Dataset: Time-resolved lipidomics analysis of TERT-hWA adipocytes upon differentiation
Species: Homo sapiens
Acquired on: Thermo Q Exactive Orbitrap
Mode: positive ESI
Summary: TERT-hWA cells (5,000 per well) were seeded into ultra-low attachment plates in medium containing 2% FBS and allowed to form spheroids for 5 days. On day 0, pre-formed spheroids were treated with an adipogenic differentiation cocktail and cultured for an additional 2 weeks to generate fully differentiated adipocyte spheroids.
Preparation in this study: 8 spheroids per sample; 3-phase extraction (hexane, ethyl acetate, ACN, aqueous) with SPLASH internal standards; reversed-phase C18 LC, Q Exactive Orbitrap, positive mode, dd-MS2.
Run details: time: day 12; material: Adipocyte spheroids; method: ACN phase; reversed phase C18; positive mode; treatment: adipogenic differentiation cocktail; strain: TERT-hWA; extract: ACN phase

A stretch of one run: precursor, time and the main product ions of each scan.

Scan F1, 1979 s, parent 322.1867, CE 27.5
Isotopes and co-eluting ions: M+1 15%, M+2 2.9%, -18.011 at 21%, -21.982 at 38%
57.912 33
60.910 38
69.033 37
97.008 100
109.983 36
143.954 32
180.895 63
252.150 39
261.192 34

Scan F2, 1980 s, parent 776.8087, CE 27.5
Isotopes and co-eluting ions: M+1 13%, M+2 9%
97.007 15
158.965 6
189.912 6
226.952 9
232.908 27
288.921 6
300.896 100
335.699 6
368.884 34
436.809 12
436.871 18
449.150 6
504.796 8
744.824 7

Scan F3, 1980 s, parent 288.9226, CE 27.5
90.977 100
97.008 11
220.935 18

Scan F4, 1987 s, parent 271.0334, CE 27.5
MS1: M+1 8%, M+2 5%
97.006 59
109.102 38
111.081 26
123.092 28
135.003 100
142.836 28
159.021 29
164.921 51
225.280 26
228.924 54

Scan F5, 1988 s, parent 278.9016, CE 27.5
57.071 10
80.949 25
90.977 7
97.006 5
97.009 7
149.024 64
164.921 100
191.071 10
209.081 12

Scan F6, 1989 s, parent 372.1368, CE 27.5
70.051 17
71.966 22
90.977 100
97.007 71
98.985 63
164.921 37
181.098 21
237.920 23
251.000 22
327.078 37
359.444 21

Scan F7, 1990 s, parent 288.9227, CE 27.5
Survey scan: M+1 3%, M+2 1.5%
65.987 16
90.977 100
97.008 4
220.935 15

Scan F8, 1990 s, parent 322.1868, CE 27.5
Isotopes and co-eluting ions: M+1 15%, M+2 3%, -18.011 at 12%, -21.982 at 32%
53.905 28
84.905 24
97.007 81
138.850 25
180.895 100
187.097 28

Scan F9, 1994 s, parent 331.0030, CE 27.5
80.949 24
97.005 7
97.008 17
98.985 100
113.078 7
159.042 19
160.827 6
174.993 9
176.990 14
281.757 6
294.020 6
302.869 37
314.657 7
318.234 7

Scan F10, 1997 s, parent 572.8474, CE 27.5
436.811 100
436.871 10
438.491 7
455.690 8
498.312 8
504.801 9
522.749 11

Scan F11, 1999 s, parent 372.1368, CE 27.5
90.977 100
97.008 80
98.985 27
125.878 22
157.891 23
164.921 30
220.269 24
229.215 26
273.994 25
284.338 28
309.386 23
326.744 30
327.077 28

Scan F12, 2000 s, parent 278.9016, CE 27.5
57.071 13
80.949 31
90.977 4
97.007 8
149.024 60
158.913 6
164.921 100
180.894 4
191.071 7
209.081 13
219.058 6

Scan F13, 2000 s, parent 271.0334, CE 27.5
57.071 20
69.926 21
92.964 21
97.007 100
122.140 20
135.003 40
164.921 33
228.924 32

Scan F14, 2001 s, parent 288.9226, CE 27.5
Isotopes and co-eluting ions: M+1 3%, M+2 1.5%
90.977 100
220.935 17

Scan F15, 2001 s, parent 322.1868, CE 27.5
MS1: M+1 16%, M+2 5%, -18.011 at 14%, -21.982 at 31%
59.004 30
66.917 28
97.007 100
101.914 37
129.975 33
157.050 72
164.818 29
172.047 30
180.894 85
187.097 65
282.301 31

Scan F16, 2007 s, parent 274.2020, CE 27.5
65.984 100
90.977 33
97.006 21
97.009 17
120.937 9
164.921 19
177.122 10
211.133 11
229.068 10

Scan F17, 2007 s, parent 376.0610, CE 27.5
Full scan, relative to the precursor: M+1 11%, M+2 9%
63.988 29
75.941 28
84.026 34
90.977 34
97.006 58
97.009 65
164.921 100
169.094 27
283.801 34
345.123 39

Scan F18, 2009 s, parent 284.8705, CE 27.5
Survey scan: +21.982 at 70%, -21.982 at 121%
164.921 100

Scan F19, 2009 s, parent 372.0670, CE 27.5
65.989 54
65.991 100
78.027 13
78.985 15
90.977 19
97.007 54
98.985 24
144.118 13
174.993 19
245.733 12
272.742 14
327.077 22
344.389 13

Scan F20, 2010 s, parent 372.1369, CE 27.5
86.031 23
93.052 24
97.008 100
98.985 79
127.093 29
174.993 54
292.736 26
327.079 47
330.228 27

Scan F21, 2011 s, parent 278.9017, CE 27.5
57.071 21
80.949 67
87.045 6
90.977 10
95.050 5
97.006 7
97.009 5
149.024 100
164.921 99
174.906 4
180.895 6
191.071 12
209.081 13
219.058 7

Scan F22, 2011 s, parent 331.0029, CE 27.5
80.948 15
90.894 6
97.006 16
98.985 100
145.179 7
153.108 6
159.022 7
159.042 22
176.990 19
179.170 7
263.252 6
273.025 7
302.868 24
326.854 6

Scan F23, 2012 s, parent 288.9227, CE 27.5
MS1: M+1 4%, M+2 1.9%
90.977 100
220.935 21

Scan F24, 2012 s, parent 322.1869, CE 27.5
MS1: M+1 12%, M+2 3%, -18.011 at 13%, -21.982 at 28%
87.104 28
97.006 74
142.997 33
144.025 28
157.050 42
180.895 100
182.937 32
187.097 73
233.063 29
248.043 29
288.831 31

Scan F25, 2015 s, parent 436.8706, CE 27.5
90.977 12
97.008 14
164.921 92
202.006 6
232.908 100
300.835 15
300.896 18
318.846 35
345.896 7
356.800 10
360.893 21
368.823 77
378.901 6
428.881 8

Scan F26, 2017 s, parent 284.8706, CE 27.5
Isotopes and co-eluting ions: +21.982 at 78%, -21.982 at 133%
164.921 100

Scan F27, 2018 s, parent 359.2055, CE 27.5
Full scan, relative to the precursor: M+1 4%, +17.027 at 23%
68.981 7
86.046 8
91.055 9
97.007 18
127.051 7
159.960 9
164.921 100
220.039 9
222.880 53
232.909 12
321.674 8

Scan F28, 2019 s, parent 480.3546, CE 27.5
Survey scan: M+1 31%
67.035 45
72.056 39
74.017 42
90.977 47
97.006 83
97.009 90
157.948 40
164.921 100
167.071 39
208.184 43
310.059 54
342.963 46

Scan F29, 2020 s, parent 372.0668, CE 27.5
65.997 100
97.007 40
98.985 28
134.039 8
157.855 9
160.014 10
174.993 23
251.849 9
327.078 26

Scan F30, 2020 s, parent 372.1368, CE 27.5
90.977 69
97.006 69
98.985 100
164.920 30
174.993 60
243.892 26
292.124 26
327.079 78

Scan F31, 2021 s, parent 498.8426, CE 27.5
430.794 100

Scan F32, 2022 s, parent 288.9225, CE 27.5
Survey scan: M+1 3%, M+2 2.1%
90.977 100
220.935 16

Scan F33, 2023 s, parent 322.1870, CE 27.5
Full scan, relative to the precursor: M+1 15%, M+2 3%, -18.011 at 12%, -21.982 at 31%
56.009 7
65.987 100
68.056 7
93.030 7
97.008 19
122.926 7
123.114 7
144.182 8
155.102 8
159.802 7
180.894 13
187.097 20

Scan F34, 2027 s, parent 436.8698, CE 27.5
82.873 5
84.016 5
90.977 9
97.008 29
164.921 100
232.908 93
300.835 16
300.896 13
318.846 30
341.863 6
356.800 14
360.893 23
368.823 88
372.148 6

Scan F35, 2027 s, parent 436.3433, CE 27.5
97.007 29
149.023 8
164.921 64
205.031 6
232.909 100
300.836 13
300.896 14
318.846 22
328.133 6
331.134 7
334.818 8
356.801 10
360.893 24
368.823 77

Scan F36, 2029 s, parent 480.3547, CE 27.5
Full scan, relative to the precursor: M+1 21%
50.022 14
66.021 100
66.023 91
82.009 16
90.977 16
97.005 16
97.008 59
154.128 15
164.921 23
248.903 18
262.224 16
368.374 17

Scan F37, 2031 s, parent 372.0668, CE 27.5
69.074 32
90.977 69
97.008 100
98.985 93
139.121 35
174.992 68
221.969 38
260.254 38
327.079 55

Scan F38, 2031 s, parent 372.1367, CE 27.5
90.977 80
97.008 81
98.985 95
123.978 32
164.921 61
174.992 100
251.000 39
321.242 37
327.078 51

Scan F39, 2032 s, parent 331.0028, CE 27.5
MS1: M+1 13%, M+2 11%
65.887 5
80.949 10
97.006 10
98.985 100
100.989 5
159.042 17
174.993 5
176.990 12
190.190 5
302.869 16

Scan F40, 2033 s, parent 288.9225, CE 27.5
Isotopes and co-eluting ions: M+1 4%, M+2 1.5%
90.977 100
220.935 19

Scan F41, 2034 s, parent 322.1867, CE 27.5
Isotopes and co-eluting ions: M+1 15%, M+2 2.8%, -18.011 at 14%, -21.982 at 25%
50.896 7
65.987 100
80.917 9
85.108 7
89.944 7
93.031 9
97.006 23
115.942 9
180.895 14
187.097 15
218.863 8
220.191 9
220.250 8
266.935 9

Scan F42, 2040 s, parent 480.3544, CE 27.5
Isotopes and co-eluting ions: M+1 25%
73.983 26
87.004 27
97.008 100
114.940 33
128.907 32
216.226 27
240.804 31
282.731 31
291.251 32
294.117 32
299.805 27
319.666 30
321.914 28
325.402 30

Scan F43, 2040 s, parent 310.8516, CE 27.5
97.006 7
97.009 5
164.921 100

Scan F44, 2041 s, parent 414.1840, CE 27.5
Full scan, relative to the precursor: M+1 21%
63.083 25
80.046 26
80.949 53
84.991 26
86.917 27
90.977 37
92.094 26
97.006 100
97.009 51
127.066 23
210.820 27
220.935 32
351.096 30

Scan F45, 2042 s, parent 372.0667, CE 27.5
64.092 33
67.051 36
76.094 32
90.977 39
96.063 31
97.006 51
97.008 51
98.985 100
163.088 39
174.993 61
225.908 37
273.857 38
327.079 72

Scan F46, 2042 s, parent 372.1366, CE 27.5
90.977 63
97.008 100
98.985 94
134.019 26
168.866 27
174.993 73
259.746 29
278.331 28
287.165 30
288.131 27
327.079 68

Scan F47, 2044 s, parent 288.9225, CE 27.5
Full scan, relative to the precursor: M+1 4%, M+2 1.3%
90.977 100
220.935 17

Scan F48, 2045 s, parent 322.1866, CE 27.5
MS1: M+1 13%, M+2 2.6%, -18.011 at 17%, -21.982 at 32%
69.984 30
95.029 30
97.008 100
100.062 30
128.049 28
157.050 88
164.921 45
180.895 77
187.097 51
248.169 30
260.198 29
267.966 29

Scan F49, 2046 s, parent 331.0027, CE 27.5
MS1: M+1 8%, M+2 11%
50.034 6
51.895 6
80.949 12
97.008 18
98.985 100
144.094 7
159.042 27
164.921 10
174.993 8
176.990 12
204.914 8
261.820 6
262.020 7
302.868 24

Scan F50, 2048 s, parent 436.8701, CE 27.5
50.003 5
90.977 8
97.008 26
149.024 6
163.072 7
164.921 78
174.918 6
232.908 100
300.836 24
300.896 15
318.846 32
356.800 15
360.893 23
368.823 61

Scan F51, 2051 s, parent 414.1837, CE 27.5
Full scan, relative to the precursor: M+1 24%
58.904 11
66.084 100
66.086 44
90.977 39
97.008 29
140.117 14
164.921 40
214.017 12
327.078 27
352.807 12

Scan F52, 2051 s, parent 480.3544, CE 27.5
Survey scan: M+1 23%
80.885 47
97.006 78
97.009 100
111.081 41
122.007 51
144.968 42
183.023 43
196.114 44
213.134 41
336.397 48
381.437 47
398.212 55
460.201 48

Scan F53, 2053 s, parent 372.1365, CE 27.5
65.989 27
65.991 100
90.977 21
91.036 10
93.042 9
97.008 35
98.985 29
159.041 12
164.921 15
174.993 32
186.104 10
211.106 9
251.001 12
327.079 26

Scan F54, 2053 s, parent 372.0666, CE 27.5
69.923 33
77.957 45
90.977 50
97.006 100
97.009 37
98.985 82
128.110 36
144.980 33
174.993 98
189.776 35
201.048 32
251.000 40
327.079 86

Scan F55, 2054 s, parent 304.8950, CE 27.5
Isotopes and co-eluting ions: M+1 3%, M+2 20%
90.977 100
97.006 14
97.009 7
164.921 8

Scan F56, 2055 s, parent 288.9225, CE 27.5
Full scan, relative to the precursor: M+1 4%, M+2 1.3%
90.977 100
220.935 16

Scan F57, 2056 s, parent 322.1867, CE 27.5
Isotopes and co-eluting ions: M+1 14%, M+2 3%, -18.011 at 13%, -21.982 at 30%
63.004 46
65.911 39
97.005 74
97.009 82
97.914 37
164.921 63
169.858 39
180.895 43
184.978 36
187.097 100
190.087 44
242.264 42

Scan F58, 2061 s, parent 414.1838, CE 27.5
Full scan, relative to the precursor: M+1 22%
65.900 100
73.991 8
74.938 8
80.949 22
84.061 7
90.977 14
97.007 29
102.129 9
141.965 7
155.173 7
164.921 16
327.079 35
334.818 16
369.127 10

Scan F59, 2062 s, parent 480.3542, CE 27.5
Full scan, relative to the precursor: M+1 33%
63.922 23
81.874 29
86.115 23
87.040 25
89.017 24
90.977 26
96.878 27
97.007 100
111.068 23
147.955 29
164.921 52
286.989 25
352.798 27

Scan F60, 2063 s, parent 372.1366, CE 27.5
50.950 9
65.991 100
70.062 9
90.977 28
97.008 31
98.985 32
107.001 8
141.861 8
164.921 13
174.992 15
194.198 9
212.242 9
251.000 10
327.077 11

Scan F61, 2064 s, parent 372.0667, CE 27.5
60.082 34
90.977 54
97.006 50
97.009 37
98.985 100
121.129 31
139.092 32
174.993 99
231.291 33
239.765 35
244.902 31
250.238 39
327.079 45
340.947 36

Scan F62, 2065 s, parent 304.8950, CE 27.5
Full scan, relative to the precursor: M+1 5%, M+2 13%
90.977 100
97.007 17
164.921 7

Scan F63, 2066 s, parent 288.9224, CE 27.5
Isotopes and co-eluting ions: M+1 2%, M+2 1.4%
90.977 100
220.935 16

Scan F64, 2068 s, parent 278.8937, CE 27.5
57.071 19
80.949 45
149.024 100
164.921 24
167.034 6
191.071 14
209.081 21

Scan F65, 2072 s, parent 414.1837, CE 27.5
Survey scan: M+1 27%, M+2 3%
65.963 100
90.977 26
97.007 27
104.036 7
137.828 8
164.921 25
229.259 7
286.847 9
303.056 8
327.079 30
334.818 13
395.466 9

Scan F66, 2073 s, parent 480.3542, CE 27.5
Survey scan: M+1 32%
93.025 34
97.008 100
156.125 33
164.920 56
224.766 34
238.198 41
256.218 34
306.851 36
358.212 42

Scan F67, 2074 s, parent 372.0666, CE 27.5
65.991 100
90.977 13
97.006 14
97.009 23
98.985 27
122.875 9
159.042 13
171.002 9
174.992 20
195.044 9
242.205 9
278.078 8
319.777 10
327.078 19

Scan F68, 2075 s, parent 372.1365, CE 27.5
53.075 36
95.913 29
97.007 100
98.985 70
112.877 29
123.114 33
164.921 41
174.992 91
192.897 36
194.899 37
217.890 31
327.079 63
332.126 32
335.908 40

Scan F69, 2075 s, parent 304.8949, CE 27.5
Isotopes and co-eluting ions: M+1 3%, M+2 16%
90.977 100
97.007 16

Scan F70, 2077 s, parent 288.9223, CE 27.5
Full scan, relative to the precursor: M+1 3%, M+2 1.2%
90.977 100
220.935 17

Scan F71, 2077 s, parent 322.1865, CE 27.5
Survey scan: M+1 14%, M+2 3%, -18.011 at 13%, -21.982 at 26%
89.060 42
97.008 91
107.967 38
111.045 42
125.902 43
148.969 37
157.050 44
176.980 36
180.895 79
187.097 100
189.020 48
223.172 37
225.914 41

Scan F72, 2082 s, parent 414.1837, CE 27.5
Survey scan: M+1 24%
54.005 8
66.041 100
75.018 7
80.949 19
90.977 15
97.006 16
97.009 16
123.024 8
164.921 28
203.884 8
327.078 28
329.688 9
393.267 8

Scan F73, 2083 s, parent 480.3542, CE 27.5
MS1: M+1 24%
90.977 32
97.006 100
97.009 42
140.012 28
154.048 28
164.921 54
178.832 28
252.756 30

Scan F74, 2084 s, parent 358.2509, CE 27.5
66.084 59
66.086 36
71.986 10
90.977 25
91.055 100
97.005 17
97.008 25
149.024 41
159.021 12
164.921 85
215.083 20
222.879 36
314.041 9
349.259 11

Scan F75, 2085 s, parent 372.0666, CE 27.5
60.082 31
74.097 30
91.933 30
97.007 89
98.985 100
139.088 32
164.921 48
174.993 77
234.090 36
243.812 32
251.000 39
327.079 85
360.049 35

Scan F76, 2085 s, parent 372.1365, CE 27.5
50.064 12
53.059 11
66.026 41
66.028 100
90.977 37
97.009 34
98.985 54
159.042 12
164.921 18
174.992 34
189.981 12
294.185 14
321.688 14
327.078 41

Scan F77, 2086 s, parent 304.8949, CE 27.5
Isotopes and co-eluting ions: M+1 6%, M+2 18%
90.977 100
97.008 10
164.921 7

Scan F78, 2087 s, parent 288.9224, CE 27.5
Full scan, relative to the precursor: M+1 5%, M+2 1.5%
90.977 100
220.935 19

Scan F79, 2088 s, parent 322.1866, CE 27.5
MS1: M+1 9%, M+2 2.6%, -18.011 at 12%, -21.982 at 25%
87.969 29
91.974 29
94.984 29
97.007 100
102.941 31
157.050 32
164.921 39
180.895 39
187.097 58
245.862 33
286.121 35
286.140 31
287.049 31
308.113 30

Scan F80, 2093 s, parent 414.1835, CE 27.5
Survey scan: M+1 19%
66.041 100
80.949 10
90.977 24
97.006 19
97.009 25
105.893 9
140.827 9
164.921 18
208.924 9
220.935 9
244.901 9
290.995 10
327.078 35
369.126 11

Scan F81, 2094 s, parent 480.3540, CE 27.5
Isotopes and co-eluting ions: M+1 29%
97.006 96
97.009 100
120.039 42
157.873 39
164.921 79
197.891 43

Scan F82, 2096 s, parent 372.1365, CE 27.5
60.067 24
67.889 26
90.977 96
97.007 78
98.985 46
112.063 24
174.992 100
213.201 28
226.018 28
227.756 27
265.720 29
306.984 25
311.791 38
327.078 65

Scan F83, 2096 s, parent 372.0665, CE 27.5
66.028 100
77.888 8
80.977 8
90.977 22
93.072 7
97.007 32
98.985 14
108.008 7
174.992 19
197.137 9
271.188 8
297.825 10
312.154 10
327.079 27

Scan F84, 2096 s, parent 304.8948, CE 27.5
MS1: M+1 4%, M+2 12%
90.977 100
97.006 6
97.009 6
164.921 7

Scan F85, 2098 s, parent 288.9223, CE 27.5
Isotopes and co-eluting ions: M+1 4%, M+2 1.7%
90.977 100
220.935 16

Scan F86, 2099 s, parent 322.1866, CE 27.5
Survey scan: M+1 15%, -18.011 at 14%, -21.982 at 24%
97.007 97
157.050 36
162.082 32
180.895 62
187.097 100
220.965 26
318.181 27
